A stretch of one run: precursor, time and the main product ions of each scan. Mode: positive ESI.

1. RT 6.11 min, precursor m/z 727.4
m/z: 136.9 Int.: 5; m/z: 249.0 Int.: 4; m/z: 268.2 Int.: 5; m/z: 328.2 Int.: 5; m/z: 376.4 Int.: 5; m/z: 403.1 Int.: 4; m/z: 468.2 Int.: 5; m/z: 470.8 Int.: 5; m/z: 577.9 Int.: 4; m/z: 604.8 Int.: 6; m/z: 633.8 Int.: 8; m/z: 641.4 Int.: 3; m/z: 676.4 Int.: 5; m/z: 694.8 Int.: 6; m/z: 724.1 Int.: 5; m/z: 727.2 Int.: 5; m/z: 727.5 Int.: 100; m/z: 727.6 Int.: 5

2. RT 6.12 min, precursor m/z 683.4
m/z: 133.0 Int.: 6; m/z: 226.9 Int.: 7; m/z: 259.1 Int.: 6; m/z: 266.1 Int.: 6; m/z: 282.1 Int.: 10; m/z: 293.1 Int.: 5; m/z: 331.2 Int.: 6; m/z: 378.2 Int.: 7; m/z: 407.2 Int.: 6; m/z: 498.9 Int.: 6; m/z: 583.3 Int.: 9; m/z: 588.6 Int.: 5; m/z: 588.8 Int.: 6; m/z: 591.8 Int.: 6; m/z: 600.4 Int.: 7; m/z: 606.8 Int.: 5; m/z: 683.4 Int.: 100

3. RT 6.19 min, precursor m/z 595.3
m/z: 200.1 Int.: 5; m/z: 225.1 Int.: 5; m/z: 229.1 Int.: 6; m/z: 266.9 Int.: 5; m/z: 305.9 Int.: 6; m/z: 306.2 Int.: 5; m/z: 342.9 Int.: 5; m/z: 347.2 Int.: 6; m/z: 369.9 Int.: 5; m/z: 373.1 Int.: 5; m/z: 475.2 Int.: 5; m/z: 490.2 Int.: 5; m/z: 496.9 Int.: 6; m/z: 507.3 Int.: 5; m/z: 507.8 Int.: 5; m/z: 509.3 Int.: 7; m/z: 513.2 Int.: 7; m/z: 513.7 Int.: 6; m/z: 546.3 Int.: 6; m/z: 550.0 Int.: 6; m/z: 553.8 Int.: 5; m/z: 595.4 Int.: 100

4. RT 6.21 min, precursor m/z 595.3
m/z: 135.0 Int.: 4; m/z: 142.1 Int.: 6; m/z: 155.1 Int.: 6; m/z: 171.1 Int.: 5; m/z: 211.1 Int.: 6; m/z: 222.9 Int.: 6; m/z: 232.1 Int.: 5; m/z: 243.1 Int.: 5; m/z: 277.1 Int.: 5; m/z: 279.2 Int.: 5; m/z: 331.2 Int.: 5; m/z: 359.4 Int.: 5; m/z: 389.3 Int.: 5; m/z: 432.9 Int.: 5; m/z: 469.2 Int.: 4; m/z: 472.9 Int.: 5; m/z: 498.8 Int.: 4; m/z: 509.3 Int.: 6; m/z: 516.1 Int.: 4; m/z: 533.8 Int.: 4; m/z: 592.5 Int.: 5; m/z: 595.4 Int.: 100

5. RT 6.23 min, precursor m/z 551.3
m/z: 57.4 Int.: 4; m/z: 156.1 Int.: 4; m/z: 171.1 Int.: 3; m/z: 184.1 Int.: 4; m/z: 216.1 Int.: 4; m/z: 237.1 Int.: 3; m/z: 240.9 Int.: 3; m/z: 263.2 Int.: 3; m/z: 303.1 Int.: 3; m/z: 305.2 Int.: 3; m/z: 322.6 Int.: 4; m/z: 346.0 Int.: 3; m/z: 355.2 Int.: 4; m/z: 372.2 Int.: 4; m/z: 425.2 Int.: 3; m/z: 509.0 Int.: 4; m/z: 527.0 Int.: 3; m/z: 527.7 Int.: 4; m/z: 532.2 Int.: 4; m/z: 532.4 Int.: 4; m/z: 551.4 Int.: 100; m/z: 551.7 Int.: 4

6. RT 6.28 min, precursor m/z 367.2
m/z: 83.5 Int.: 8; m/z: 108.1 Int.: 16; m/z: 111.0 Int.: 8; m/z: 125.0 Int.: 39; m/z: 129.5 Int.: 9; m/z: 135.1 Int.: 11; m/z: 137.1 Int.: 48; m/z: 139.0 Int.: 13; m/z: 149.1 Int.: 9; m/z: 153.1 Int.: 11; m/z: 181.1 Int.: 20; m/z: 192.1 Int.: 8; m/z: 193.1 Int.: 12; m/z: 209.1 Int.: 8; m/z: 237.1 Int.: 100; m/z: 240.1 Int.: 8; m/z: 253.1 Int.: 61; m/z: 254.1 Int.: 9; m/z: 267.1 Int.: 8; m/z: 289.5 Int.: 8; m/z: 365.1 Int.: 10; m/z: 367.2 Int.: 18

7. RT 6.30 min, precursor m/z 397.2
m/z: 56.3 Int.: 4; m/z: 108.1 Int.: 4; m/z: 119.1 Int.: 4; m/z: 121.1 Int.: 15; m/z: 127.1 Int.: 6; m/z: 133.1 Int.: 7; m/z: 151.1 Int.: 4; m/z: 165.1 Int.: 16; m/z: 177.1 Int.: 15; m/z: 195.4 Int.: 4; m/z: 209.1 Int.: 12; m/z: 210.1 Int.: 4; m/z: 227.1 Int.: 19; m/z: 247.2 Int.: 7; m/z: 271.2 Int.: 100; m/z: 272.2 Int.: 14; m/z: 273.1 Int.: 4; m/z: 273.2 Int.: 4; m/z: 291.2 Int.: 9; m/z: 397.2 Int.: 5; m/z: 397.2 Int.: 7; m/z: 397.3 Int.: 9

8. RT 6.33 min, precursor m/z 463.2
m/z: 127.0 Int.: 5; m/z: 133.1 Int.: 6; m/z: 135.1 Int.: 7; m/z: 170.1 Int.: 5; m/z: 182.5 Int.: 7; m/z: 195.1 Int.: 5; m/z: 271.0 Int.: 6; m/z: 311.9 Int.: 5; m/z: 329.2 Int.: 5; m/z: 335.2 Int.: 5; m/z: 337.2 Int.: 6; m/z: 377.2 Int.: 14; m/z: 381.2 Int.: 5; m/z: 398.8 Int.: 5; m/z: 407.7 Int.: 6; m/z: 414.8 Int.: 5; m/z: 415.2 Int.: 5; m/z: 415.6 Int.: 6; m/z: 418.5 Int.: 5; m/z: 419.2 Int.: 5; m/z: 420.2 Int.: 5; m/z: 463.3 Int.: 100

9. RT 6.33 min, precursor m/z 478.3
m/z: 72.7 Int.: 9; m/z: 157.1 Int.: 7; m/z: 173.1 Int.: 11; m/z: 234.9 Int.: 8; m/z: 239.2 Int.: 7; m/z: 251.1 Int.: 11; m/z: 259.1 Int.: 17; m/z: 271.2 Int.: 7; m/z: 285.2 Int.: 8; m/z: 288.9 Int.: 8; m/z: 300.2 Int.: 8; m/z: 329.2 Int.: 12; m/z: 332.1 Int.: 7; m/z: 350.1 Int.: 8; m/z: 392.9 Int.: 11; m/z: 409.2 Int.: 8; m/z: 419.2 Int.: 9; m/z: 434.2 Int.: 22; m/z: 435.2 Int.: 8; m/z: 443.1 Int.: 8; m/z: 448.3 Int.: 8; m/z: 478.3 Int.: 100

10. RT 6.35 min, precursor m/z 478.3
m/z: 101.5 Int.: 3; m/z: 162.1 Int.: 2; m/z: 267.3 Int.: 2; m/z: 268.4 Int.: 2; m/z: 286.2 Int.: 2; m/z: 301.2 Int.: 2; m/z: 304.2 Int.: 2; m/z: 329.2 Int.: 3; m/z: 349.3 Int.: 3; m/z: 395.2 Int.: 2; m/z: 407.3 Int.: 2; m/z: 414.7 Int.: 2; m/z: 434.3 Int.: 12; m/z: 435.3 Int.: 3; m/z: 448.3 Int.: 2; m/z: 449.3 Int.: 5; m/z: 475.3 Int.: 4; m/z: 476.3 Int.: 2; m/z: 478.0 Int.: 2; m/z: 478.1 Int.: 3; m/z: 478.2 Int.: 2; m/z: 478.3 Int.: 100

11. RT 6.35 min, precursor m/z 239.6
m/z: 123.1 Int.: 5; m/z: 140.1 Int.: 6; m/z: 150.1 Int.: 6; m/z: 153.6 Int.: 6; m/z: 157.1 Int.: 6; m/z: 165.6 Int.: 6; m/z: 185.0 Int.: 6; m/z: 190.1 Int.: 7; m/z: 190.1 Int.: 7; m/z: 196.1 Int.: 6; m/z: 203.1 Int.: 6; m/z: 203.6 Int.: 16; m/z: 205.1 Int.: 6; m/z: 210.6 Int.: 6; m/z: 217.6 Int.: 43; m/z: 218.1 Int.: 14; m/z: 225.6 Int.: 13; m/z: 227.1 Int.: 35; m/z: 227.6 Int.: 10; m/z: 228.1 Int.: 6; m/z: 238.1 Int.: 7; m/z: 239.7 Int.: 100

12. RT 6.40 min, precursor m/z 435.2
m/z: 237.1 Int.: 8; m/z: 270.2 Int.: 9; m/z: 279.2 Int.: 7; m/z: 307.1 Int.: 9; m/z: 309.0 Int.: 7; m/z: 310.9 Int.: 8; m/z: 312.2 Int.: 8; m/z: 314.2 Int.: 8; m/z: 315.2 Int.: 8; m/z: 350.8 Int.: 7; m/z: 354.9 Int.: 7; m/z: 375.9 Int.: 9; m/z: 389.3 Int.: 8; m/z: 416.9 Int.: 10; m/z: 417.3 Int.: 6; m/z: 433.3 Int.: 40; m/z: 433.4 Int.: 5; m/z: 435.2 Int.: 25; m/z: 435.3 Int.: 100

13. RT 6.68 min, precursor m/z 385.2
m/z: 93.1 Int.: 3; m/z: 108.8 Int.: 3; m/z: 120.5 Int.: 3; m/z: 121.1 Int.: 3; m/z: 125.1 Int.: 3; m/z: 127.0 Int.: 3; m/z: 127.1 Int.: 3; m/z: 141.0 Int.: 3; m/z: 153.1 Int.: 5; m/z: 197.1 Int.: 5; m/z: 206.1 Int.: 3; m/z: 214.9 Int.: 3; m/z: 272.1 Int.: 3; m/z: 324.3 Int.: 4; m/z: 325.2 Int.: 3; m/z: 332.7 Int.: 3; m/z: 339.6 Int.: 3; m/z: 342.9 Int.: 3; m/z: 383.2 Int.: 3; m/z: 385.2 Int.: 14; m/z: 385.2 Int.: 3; m/z: 385.3 Int.: 100

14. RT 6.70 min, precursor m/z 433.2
m/z: 67.7 Int.: 7; m/z: 122.1 Int.: 4; m/z: 159.0 Int.: 6; m/z: 160.9 Int.: 5; m/z: 185.1 Int.: 5; m/z: 199.1 Int.: 4; m/z: 199.1 Int.: 7; m/z: 202.1 Int.: 6; m/z: 227.0 Int.: 12; m/z: 227.0 Int.: 8; m/z: 266.8 Int.: 5; m/z: 305.9 Int.: 5; m/z: 332.8 Int.: 7; m/z: 364.2 Int.: 6; m/z: 367.0 Int.: 4; m/z: 387.2 Int.: 5; m/z: 391.2 Int.: 5; m/z: 421.6 Int.: 5; m/z: 430.3 Int.: 9; m/z: 431.1 Int.: 4; m/z: 431.3 Int.: 6; m/z: 433.3 Int.: 100

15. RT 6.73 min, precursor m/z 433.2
m/z: 155.1 Int.: 4; m/z: 159.0 Int.: 5; m/z: 169.0 Int.: 5; m/z: 171.1 Int.: 4; m/z: 176.9 Int.: 6; m/z: 179.3 Int.: 5; m/z: 217.1 Int.: 5; m/z: 219.7 Int.: 4; m/z: 227.0 Int.: 14; m/z: 239.1 Int.: 5; m/z: 243.0 Int.: 4; m/z: 293.1 Int.: 5; m/z: 305.7 Int.: 5; m/z: 332.7 Int.: 5; m/z: 346.1 Int.: 6; m/z: 356.3 Int.: 4; m/z: 367.4 Int.: 6; m/z: 387.4 Int.: 5; m/z: 431.2 Int.: 5; m/z: 431.3 Int.: 6; m/z: 433.1 Int.: 5; m/z: 433.3 Int.: 100

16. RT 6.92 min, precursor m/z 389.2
m/z: 107.0 Int.: 8; m/z: 127.4 Int.: 8; m/z: 141.1 Int.: 7; m/z: 149.0 Int.: 9; m/z: 153.1 Int.: 11; m/z: 173.0 Int.: 8; m/z: 204.4 Int.: 9; m/z: 213.1 Int.: 8; m/z: 215.2 Int.: 10; m/z: 225.1 Int.: 9; m/z: 233.2 Int.: 10; m/z: 240.9 Int.: 8; m/z: 243.7 Int.: 7; m/z: 271.1 Int.: 7; m/z: 276.1 Int.: 10; m/z: 282.1 Int.: 8; m/z: 302.2 Int.: 9; m/z: 323.8 Int.: 8; m/z: 340.2 Int.: 8; m/z: 349.2 Int.: 12; m/z: 389.2 Int.: 100; m/z: 389.3 Int.: 13

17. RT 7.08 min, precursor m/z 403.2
m/z: 105.0 Int.: 5; m/z: 121.1 Int.: 6; m/z: 130.0 Int.: 5; m/z: 169.5 Int.: 5; m/z: 170.2 Int.: 6; m/z: 195.1 Int.: 5; m/z: 210.6 Int.: 5; m/z: 232.9 Int.: 5; m/z: 241.1 Int.: 5; m/z: 271.1 Int.: 9; m/z: 274.1 Int.: 7; m/z: 287.1 Int.: 8; m/z: 287.4 Int.: 5; m/z: 290.1 Int.: 5; m/z: 293.2 Int.: 6; m/z: 316.9 Int.: 5; m/z: 335.8 Int.: 5; m/z: 338.8 Int.: 5; m/z: 382.8 Int.: 7; m/z: 401.2 Int.: 5; m/z: 401.3 Int.: 5; m/z: 403.2 Int.: 100

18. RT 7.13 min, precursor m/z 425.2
m/z: 61.8 Int.: 5; m/z: 116.0 Int.: 5; m/z: 170.0 Int.: 5; m/z: 207.1 Int.: 5; m/z: 288.9 Int.: 6; m/z: 290.2 Int.: 4; m/z: 297.1 Int.: 6; m/z: 313.2 Int.: 5; m/z: 333.9 Int.: 5; m/z: 365.2 Int.: 11; m/z: 369.2 Int.: 4; m/z: 383.1 Int.: 4; m/z: 383.2 Int.: 6; m/z: 401.2 Int.: 6; m/z: 405.2 Int.: 6; m/z: 425.0 Int.: 6; m/z: 425.2 Int.: 7; m/z: 425.2 Int.: 100

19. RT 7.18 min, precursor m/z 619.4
m/z: 48.8 Int.: 10; m/z: 135.0 Int.: 8; m/z: 159.0 Int.: 9; m/z: 233.1 Int.: 8; m/z: 263.2 Int.: 9; m/z: 280.2 Int.: 8; m/z: 310.2 Int.: 10; m/z: 350.9 Int.: 10; m/z: 368.3 Int.: 8; m/z: 402.9 Int.: 8; m/z: 411.3 Int.: 8; m/z: 422.1 Int.: 8; m/z: 425.2 Int.: 8; m/z: 479.2 Int.: 8; m/z: 482.8 Int.: 11; m/z: 500.1 Int.: 11; m/z: 506.8 Int.: 8; m/z: 517.8 Int.: 8; m/z: 530.8 Int.: 9; m/z: 600.8 Int.: 11; m/z: 617.3 Int.: 8; m/z: 619.4 Int.: 100

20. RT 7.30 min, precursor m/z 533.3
m/z: 134.0 Int.: 2; m/z: 168.1 Int.: 2; m/z: 252.9 Int.: 2; m/z: 255.2 Int.: 3; m/z: 288.9 Int.: 2; m/z: 289.6 Int.: 3; m/z: 294.9 Int.: 3; m/z: 337.2 Int.: 3; m/z: 364.7 Int.: 2; m/z: 398.9 Int.: 2; m/z: 423.4 Int.: 2; m/z: 452.1 Int.: 2; m/z: 487.3 Int.: 3; m/z: 493.1 Int.: 2; m/z: 496.9 Int.: 2; m/z: 509.2 Int.: 2; m/z: 513.0 Int.: 2; m/z: 531.4 Int.: 13; m/z: 531.5 Int.: 2; m/z: 533.2 Int.: 3; m/z: 533.2 Int.: 2; m/z: 533.3 Int.: 100

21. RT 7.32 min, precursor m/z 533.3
m/z: 197.1 Int.: 5; m/z: 200.1 Int.: 4; m/z: 211.1 Int.: 4; m/z: 212.9 Int.: 5; m/z: 224.1 Int.: 4; m/z: 225.0 Int.: 5; m/z: 236.1 Int.: 4; m/z: 259.4 Int.: 4; m/z: 278.1 Int.: 4; m/z: 291.1 Int.: 4; m/z: 296.1 Int.: 4; m/z: 297.2 Int.: 4; m/z: 307.2 Int.: 4; m/z: 330.9 Int.: 4; m/z: 360.0 Int.: 4; m/z: 447.2 Int.: 5; m/z: 483.2 Int.: 4; m/z: 509.2 Int.: 4; m/z: 511.2 Int.: 5; m/z: 531.4 Int.: 21; m/z: 533.3 Int.: 100; m/z: 533.4 Int.: 4

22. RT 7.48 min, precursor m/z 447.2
m/z: 134.0 Int.: 5; m/z: 155.0 Int.: 6; m/z: 155.1 Int.: 5; m/z: 175.0 Int.: 5; m/z: 211.2 Int.: 5; m/z: 214.1 Int.: 5; m/z: 231.7 Int.: 5; m/z: 263.1 Int.: 4; m/z: 279.2 Int.: 8; m/z: 309.2 Int.: 6; m/z: 310.8 Int.: 6; m/z: 356.0 Int.: 5; m/z: 407.1 Int.: 5; m/z: 419.2 Int.: 5; m/z: 422.9 Int.: 5; m/z: 424.2 Int.: 5; m/z: 444.2 Int.: 5; m/z: 445.3 Int.: 6; m/z: 445.3 Int.: 5; m/z: 447.3 Int.: 100; m/z: 447.4 Int.: 6; m/z: 447.4 Int.: 7

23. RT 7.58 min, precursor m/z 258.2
m/z: 51.3 Int.: 6; m/z: 101.6 Int.: 7; m/z: 119.7 Int.: 7; m/z: 137.7 Int.: 5; m/z: 141.2 Int.: 7; m/z: 143.9 Int.: 5; m/z: 145.3 Int.: 5; m/z: 176.0 Int.: 5; m/z: 179.2 Int.: 6; m/z: 185.0 Int.: 6; m/z: 187.4 Int.: 6; m/z: 189.2 Int.: 7; m/z: 198.2 Int.: 5; m/z: 214.9 Int.: 6; m/z: 215.0 Int.: 5; m/z: 225.5 Int.: 8; m/z: 245.1 Int.: 5; m/z: 248.0 Int.: 8; m/z: 256.1 Int.: 7; m/z: 256.3 Int.: 74; m/z: 258.2 Int.: 7; m/z: 258.3 Int.: 100

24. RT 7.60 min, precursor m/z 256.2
m/z: 62.8 Int.: 3; m/z: 89.0 Int.: 2; m/z: 90.4 Int.: 3; m/z: 97.1 Int.: 2; m/z: 123.3 Int.: 3; m/z: 131.1 Int.: 3; m/z: 136.1 Int.: 2; m/z: 141.1 Int.: 3; m/z: 144.1 Int.: 3; m/z: 144.2 Int.: 3; m/z: 154.1 Int.: 2; m/z: 162.7 Int.: 2; m/z: 171.0 Int.: 2; m/z: 173.0 Int.: 2; m/z: 179.0 Int.: 2; m/z: 198.8 Int.: 2; m/z: 207.2 Int.: 3; m/z: 217.1 Int.: 2; m/z: 239.2 Int.: 2; m/z: 254.1 Int.: 2; m/z: 256.1 Int.: 2; m/z: 256.3 Int.: 100

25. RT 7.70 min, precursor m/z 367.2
m/z: 79.4 Int.: 10; m/z: 137.1 Int.: 10; m/z: 138.1 Int.: 8; m/z: 146.1 Int.: 12; m/z: 149.1 Int.: 9; m/z: 153.0 Int.: 8; m/z: 159.0 Int.: 10; m/z: 175.2 Int.: 11; m/z: 181.1 Int.: 8; m/z: 193.1 Int.: 8; m/z: 237.1 Int.: 10; m/z: 253.1 Int.: 9; m/z: 254.2 Int.: 8; m/z: 286.3 Int.: 8; m/z: 301.2 Int.: 8; m/z: 306.1 Int.: 9; m/z: 339.2 Int.: 9; m/z: 347.3 Int.: 9; m/z: 361.1 Int.: 8; m/z: 362.2 Int.: 9; m/z: 365.2 Int.: 9; m/z: 367.2 Int.: 100

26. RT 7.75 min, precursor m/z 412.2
m/z: 141.1 Int.: 7; m/z: 147.1 Int.: 9; m/z: 191.1 Int.: 8; m/z: 225.2 Int.: 8; m/z: 263.1 Int.: 6; m/z: 277.3 Int.: 7; m/z: 280.2 Int.: 7; m/z: 296.2 Int.: 6; m/z: 296.7 Int.: 9; m/z: 297.2 Int.: 11; m/z: 298.4 Int.: 8; m/z: 312.2 Int.: 8; m/z: 341.3 Int.: 6; m/z: 353.2 Int.: 7; m/z: 376.3 Int.: 100; m/z: 377.3 Int.: 23; m/z: 377.4 Int.: 6; m/z: 378.3 Int.: 14; m/z: 388.2 Int.: 7; m/z: 390.1 Int.: 6; m/z: 412.3 Int.: 47; m/z: 412.4 Int.: 6

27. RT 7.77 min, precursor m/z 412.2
m/z: 94.5 Int.: 3; m/z: 136.5 Int.: 3; m/z: 167.0 Int.: 3; m/z: 221.1 Int.: 3; m/z: 230.9 Int.: 3; m/z: 234.2 Int.: 3; m/z: 263.1 Int.: 3; m/z: 297.2 Int.: 3; m/z: 298.3 Int.: 3; m/z: 316.2 Int.: 4; m/z: 328.2 Int.: 4; m/z: 341.2 Int.: 4; m/z: 343.2 Int.: 4; m/z: 364.9 Int.: 3; m/z: 371.2 Int.: 5; m/z: 372.2 Int.: 3; m/z: 376.3 Int.: 100; m/z: 377.3 Int.: 17; m/z: 378.3 Int.: 7; m/z: 410.3 Int.: 3; m/z: 412.2 Int.: 3; m/z: 412.3 Int.: 39

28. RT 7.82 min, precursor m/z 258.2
m/z: 58.5 Int.: 9; m/z: 73.0 Int.: 9; m/z: 121.1 Int.: 8; m/z: 121.7 Int.: 8; m/z: 143.0 Int.: 9; m/z: 186.0 Int.: 11; m/z: 190.0 Int.: 9; m/z: 205.6 Int.: 20; m/z: 207.2 Int.: 8; m/z: 208.0 Int.: 9; m/z: 214.6 Int.: 9; m/z: 215.0 Int.: 15; m/z: 216.0 Int.: 8; m/z: 227.2 Int.: 8; m/z: 232.9 Int.: 10; m/z: 233.1 Int.: 12; m/z: 233.2 Int.: 8; m/z: 234.9 Int.: 8; m/z: 237.1 Int.: 10; m/z: 238.0 Int.: 10; m/z: 256.3 Int.: 21; m/z: 258.3 Int.: 100

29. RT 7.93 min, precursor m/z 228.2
m/z: 56.8 Int.: 5; m/z: 65.5 Int.: 5; m/z: 70.5 Int.: 5; m/z: 91.0 Int.: 5; m/z: 99.0 Int.: 6; m/z: 112.5 Int.: 5; m/z: 136.8 Int.: 7; m/z: 142.0 Int.: 6; m/z: 143.9 Int.: 5; m/z: 145.9 Int.: 6; m/z: 148.1 Int.: 6; m/z: 154.2 Int.: 6; m/z: 161.9 Int.: 5; m/z: 173.8 Int.: 5; m/z: 177.9 Int.: 5; m/z: 187.0 Int.: 11; m/z: 187.0 Int.: 5; m/z: 194.2 Int.: 5; m/z: 195.1 Int.: 5; m/z: 217.0 Int.: 6; m/z: 228.1 Int.: 5; m/z: 228.2 Int.: 100

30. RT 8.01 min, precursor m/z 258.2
m/z: 77.7 Int.: 7; m/z: 96.1 Int.: 6; m/z: 118.0 Int.: 6; m/z: 130.1 Int.: 6; m/z: 136.1 Int.: 8; m/z: 165.1 Int.: 6; m/z: 179.0 Int.: 7; m/z: 189.2 Int.: 7; m/z: 193.0 Int.: 8; m/z: 205.1 Int.: 7; m/z: 213.1 Int.: 6; m/z: 214.9 Int.: 6; m/z: 215.2 Int.: 7; m/z: 223.9 Int.: 7; m/z: 232.9 Int.: 16; m/z: 233.1 Int.: 7; m/z: 241.1 Int.: 6; m/z: 251.9 Int.: 7; m/z: 256.3 Int.: 21; m/z: 258.2 Int.: 7; m/z: 258.2 Int.: 8; m/z: 258.3 Int.: 100

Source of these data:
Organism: Cyanobacteria
Acquired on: maXis
Preparation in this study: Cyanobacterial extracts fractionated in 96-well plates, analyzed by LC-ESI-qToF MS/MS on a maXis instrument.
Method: LC-ESI-qToF MS/MS, maXis
Data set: Cyanobacteria
MassIVE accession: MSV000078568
